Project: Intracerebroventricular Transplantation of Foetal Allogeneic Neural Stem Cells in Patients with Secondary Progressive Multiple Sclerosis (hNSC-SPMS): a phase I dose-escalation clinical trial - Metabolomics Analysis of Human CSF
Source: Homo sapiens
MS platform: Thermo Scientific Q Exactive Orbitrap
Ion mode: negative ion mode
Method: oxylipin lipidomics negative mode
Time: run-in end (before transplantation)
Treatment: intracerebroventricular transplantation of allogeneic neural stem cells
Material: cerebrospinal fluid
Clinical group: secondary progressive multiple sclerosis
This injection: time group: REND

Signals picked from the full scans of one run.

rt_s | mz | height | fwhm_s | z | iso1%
307 | 667.0486 | 1.3e5 | 3 | 1 | 57
307 | 305.9635 | 1.1e5 | 3 | - | -
307 | 306.9611 | 7.9e4 | 3 | - | -
307 | 643.1414 | 7.6e4 | 4 | 1 | 62
307 | 581.0480 | 6.1e4 | 3 | - | -
307 | 448.0465 | 4.9e4 | 2 | - | -
307 | 643.0590 | 4.1e4 | 3 | 1 | 48
307 | 234.9213 | 2.6e4 | 2 | - | -
307 | 342.9598 | 2.6e4 | 4 | - | -
307 | 635.0374 | 2.3e5 | 3 | 1 | 54
307 | 645.0664 | 2.0e5 | 3 | 1 | 54
307 | 623.1261 | 7.8e4 | 4 | 1 | 45
307 | 527.0208 | 5.4e4 | 2 | 1 | 40
307 | 576.9981 | 3.9e4 | 2 | - | -
307 | 582.0487 | 3.8e4 | 2 | 1 | 58
307 | 624.1083 | 3.5e4 | 3 | - | -
307 | 465.1110 | 2.9e4 | 24 | - | -
307 | 478.2942 | 2.9e4 | 2 | - | -
307 | 607.0003 | 2.7e4 | 3 | - | -
307 | 525.0417 | 2.7e4 | 9 | - | -
307 | 739.3389 | 2.7e4 | 2 | - | -
307 | 639.1274 | 2.6e4 | 4 | - | -
307 | 611.1336 | 2.6e4 | 3 | - | -
307 | 759.0440 | 2.1e4 | 2 | - | -
307 | 315.0581 | 1.6e5 | 3 | - | -
307 | 659.0276 | 1.5e5 | 4 | 1 | 53
307 | 701.4276 | 1.1e5 | 2 | 1 | 47
307 | 647.1097 | 1.1e5 | 3 | 1 | 63
307 | 725.3236 | 8.1e4 | 3 | 1 | 33
307 | 627.1090 | 6.1e4 | 3 | - | -
307 | 691.3987 | 5.0e4 | 3 | 1 | 52
307 | 698.2872 | 4.5e4 | 3 | - | -
307 | 316.0574 | 3.9e4 | 3 | - | -
307 | 701.1653 | 3.6e4 | 3 | 1 | 53
307 | 349.0078 | 3.3e4 | 3 | - | -
307 | 702.0753 | 3.2e4 | 4 | - | -
307 | 590.0712 | 2.6e4 | 2 | - | -
307 | 735.0351 | 2.1e4 | 2 | - | -
307 | 607.0682 | 2.0e4 | 2 | - | -
308 | 689.0925 | 2.6e4 | 4 | - | -
308 | 651.1063 | 2.5e4 | 2 | - | -
309 | 369.1411 | 1.0e5 | 3 | 1 | 18
309 | 415.1469 | 4.2e4 | 3 | - | -
309 | 583.2567 | 1.4e5 | 3 | 1 | 39
309 | 333.1383 | 9.1e4 | 2 | 1 | 18
309 | 583.0288 | 2.9e4 | 3 | - | -
309 | 257.2124 | 2.9e4 | 3 | - | -
309 | 505.3025 | 2.3e4 | 2 | - | -
310 | 613.0759 | 6.9e4 | 4 | 1 | 56
310 | 553.0368 | 4.1e4 | 3 | 1 | 38
310 | 351.2215 | 2.1e4 | 2 | - | -
311 | 363.2215 | 3.5e4 | 2 | - | -
311 | 431.1236 | 4.1e4 | 6 | 1 | 30
311 | 574.0909 | 2.6e4 | 3 | - | -
312 | 597.0813 | 2.1e5 | 3 | 1 | 54
312 | 643.0867 | 8.1e4 | 3 | 1 | 49
312 | 569.0676 | 4.4e4 | 3 | 1 | 44
312 | 633.0579 | 3.8e4 | 3 | 1 | 44
312 | 477.3699 | 2.8e4 | 3 | - | -
312 | 451.0229 | 2.4e4 | 2 | - | -
312 | 523.0624 | 3.1e5 | 3 | 1 | 44
312 | 271.2281 | 7.4e4 | 3 | 1 | 20
312 | 559.0390 | 5.9e4 | 3 | 1 | 39
312 | 433.0114 | 4.6e4 | 3 | 1 | 33
313 | 353.2159 | 2.2e4 | 6 | - | -
313 | 531.3177 | 6.5e4 | 3 | 1 | 28
313 | 733.1375 | 1.3e5 | 3 | 1 | 67
313 | 723.1084 | 3.6e4 | 2 | 1 | 64
314 | 687.1331 | 2.1e4 | 2 | - | -
314 | 387.0611 | 3.3e5 | 3 | 1 | 28
314 | 694.4310 | 2.4e4 | 3 | - | -
315 | 321.2105 | 2.4e5 | 5 | 1 | 18
315 | 500.0907 | 2.8e4 | 9 | - | -
316 | 573.0906 | 1.0e5 | 2 | 1 | 47
316 | 475.3644 | 3.3e4 | 2 | - | -
316 | 519.1034 | 1.3e5 | 2 | 1 | 39
316 | 451.0597 | 3.8e4 | 2 | - | -
316 | 599.0595 | 5.1e4 | 1 | - | -
316 | 131.0702 | 4.9e4 | 9 | - | -
317 | 192.9803 | 1.3e5 | 4 | - | -
317 | 167.0191 | 2.2e5 | 2 | - | -
317 | 221.0485 | 2.0e5 | 3 | - | -
317 | 640.1817 | 1.3e5 | 3 | - | -
318 | 301.0410 | 2.4e5 | 2 | - | -
318 | 136.0467 | 2.4e5 | 3 | - | -
318 | 316.0577 | 2.0e5 | 3 | - | -
318 | 507.0305 | 2.0e5 | 3 | - | -
318 | 312.5057 | 1.8e5 | 4 | - | -
318 | 133.0677 | 1.6e5 | 2 | - | -
318 | 165.2612 | 1.5e5 | 3 | - | -
318 | 226.9867 | 1.5e5 | 3 | - | -
318 | 242.0386 | 1.3e5 | 3 | - | -
318 | 118.9611 | 7.8e4 | 3 | - | -
318 | 312.4982 | 3.1e5 | 2 | - | -
318 | 598.1304 | 2.0e5 | 3 | - | -
318 | 150.9877 | 1.9e5 | 3 | - | -
318 | 103.0387 | 1.7e5 | 4 | - | -
318 | 340.2036 | 1.4e5 | 3 | - | -
318 | 240.4474 | 1.3e5 | 3 | - | -
318 | 164.8177 | 1.2e5 | 3 | - | -
318 | 282.9946 | 1.2e5 | 4 | - | -
318 | 731.0680 | 9.9e4 | 4 | - | -
318 | 101.9324 | 8.5e4 | 2 | - | -
318 | 120.0554 | 6.3e4 | 13 | - | -
318 | 466.0561 | 2.5e5 | 3 | - | -
318 | 639.1819 | 1.6e5 | 3 | - | -
318 | 599.1141 | 1.2e5 | 3 | - | -
318 | 129.0545 | 1.1e5 | 36 | - | -
318 | 301.0062 | 9.9e4 | 2 | - | -
318 | 553.1097 | 2.1e5 | 3 | - | -
318 | 433.0661 | 1.2e5 | 2 | - | -
319 | 391.0192 | 2.3e5 | 3 | - | -
319 | 643.1406 | 1.4e5 | 2 | 1 | 55
319 | 449.3119 | 1.2e5 | 2 | - | -
319 | 312.1719 | 7.6e4 | 2 | - | -
319 | 531.0462 | 1.3e5 | 2 | - | -
319 | 140.0705 | 1.1e5 | 4 | - | -
319 | 467.0527 | 1.0e5 | 1 | - | -
319 | 567.0886 | 3.1e5 | 4 | 1 | 50
319 | 377.0035 | 1.3e5 | 2 | - | -
319 | 238.9586 | 9.5e4 | 1 | - | -
319 | 155.0815 | 8.1e4 | 3 | - | -
319 | 381.0536 | 8.1e4 | 2 | - | -
320 | 495.0488 | 1.2e5 | 3 | - | -
320 | 575.0703 | 1.1e5 | 2 | - | -
320 | 265.1476 | 7.2e4 | 2 | - | -
320 | 629.1239 | 5.9e4 | 2 | - | -
320 | 732.0676 | 5.5e4 | 4 | - | -
320 | 223.3784 | 2.0e5 | 2 | - | -
320 | 596.1019 | 8.2e4 | 1 | 1 | 48
320 | 433.0114 | 1.5e5 | 2 | - | -
320 | 595.1011 | 1.1e5 | 3 | - | -
320 | 649.0887 | 8.3e4 | 2 | - | -
320 | 451.0227 | 7.0e4 | 2 | - | -
320 | 150.0662 | 6.9e4 | 18 | - | -
320 | 733.0653 | 4.1e4 | 2 | - | -
320 | 241.1807 | 3.3e4 | 4 | - | -
320 | 201.1127 | 2.8e4 | 3 | - | -
321 | 607.4700 | 1.1e5 | 3 | - | -
321 | 299.2587 | 5.4e4 | 2 | - | -
321 | 729.1787 | 5.2e4 | 15 | - | -
321 | 527.0577 | 4.4e4 | 2 | - | -
321 | 437.0799 | 4.4e4 | 3 | - | -
321 | 311.0993 | 4.2e4 | 3 | - | -
321 | 403.0921 | 3.2e4 | 4 | - | -
321 | 343.0531 | 2.7e4 | 2 | - | -
321 | 300.0254 | 2.9e5 | 4 | - | -
321 | 301.0231 | 2.4e5 | 3 | - | -
321 | 157.0973 | 3.3e4 | 9 | - | -
321 | 192.9281 | 2.8e4 | 9 | - | -
321 | 154.0499 | 2.2e4 | 7 | - | -
322 | 731.1776 | 2.6e4 | 11 | - | -
322 | 292.9867 | 2.1e4 | 13 | - | -
322 | 557.0593 | 4.6e4 | 3 | 1 | 49
322 | 171.0191 | 2.2e4 | 15 | - | -
322 | 127.0383 | 2.2e4 | 6 | - | -
322 | 601.1121 | 3.0e4 | 3 | - | -
322 | 218.9823 | 2.4e4 | 3 | - | -
322 | 659.0824 | 2.2e4 | 2 | - | -
323 | 599.3210 | 2.4e4 | 2 | - | -
323 | 373.0631 | 1.7e5 | 4 | 1 | 23
323 | 137.0709 | 4.3e4 | 18 | - | -
323 | 661.0256 | 3.3e4 | 5 | 1 | 52
323 | 167.0816 | 3.0e4 | 4 | - | -
323 | 153.1023 | 2.9e4 | 16 | - | -
323 | 259.1188 | 2.9e4 | 2 | - | -
323 | 593.0821 | 2.5e4 | 2 | - | -
323 | 153.0660 | 2.2e4 | 16 | - | -
323 | 509.0643 | 3.0e5 | 3 | 1 | 41
323 | 589.0867 | 1.6e5 | 3 | 1 | 53
323 | 391.0196 | 1.6e5 | 3 | 1 | 30
323 | 531.0465 | 1.3e5 | 3 | 1 | 44
323 | 433.0666 | 8.2e4 | 3 | 1 | 30
323 | 437.0249 | 5.6e4 | 3 | - | -
323 | 643.1411 | 5.2e4 | 3 | 1 | 58
323 | 318.9801 | 4.3e4 | 3 | - | -
323 | 525.0789 | 3.2e4 | 2 | - | -
323 | 241.1193 | 2.3e4 | 8 | - | -
324 | 553.1096 | 1.1e5 | 3 | 1 | 42
324 | 759.0436 | 7.6e4 | 3 | 1 | 66
324 | 467.0529 | 5.2e4 | 3 | - | -
324 | 535.0984 | 4.7e4 | 3 | 1 | 47
324 | 662.0562 | 4.3e4 | 3 | 1 | 59
324 | 671.0451 | 2.1e4 | 2 | - | -
324 | 667.0483 | 2.6e5 | 3 | 1 | 61
324 | 418.9583 | 1.5e5 | 3 | 1 | 34
324 | 639.0326 | 1.1e5 | 3 | 1 | 31
324 | 713.0533 | 1.0e5 | 3 | 1 | 50
324 | 689.0927 | 9.0e4 | 3 | 1 | 61
324 | 123.0551 | 4.6e4 | 17 | - | -
324 | 453.1626 | 4.2e4 | 4 | - | -
324 | 735.0356 | 4.1e4 | 3 | 1 | 65
324 | 527.0204 | 4.1e4 | 2 | 1 | 36
324 | 576.9967 | 3.0e4 | 3 | - | -
324 | 125.0708 | 2.8e4 | 10 | - | -
324 | 703.0245 | 2.5e4 | 3 | - | -
325 | 497.0930 | 1.4e5 | 13 | - | -
325 | 500.0905 | 2.8e4 | 13 | - | -
325 | 655.0684 | 2.1e4 | 6 | - | -
325 | 439.2832 | 5.3e4 | 3 | 1 | 29
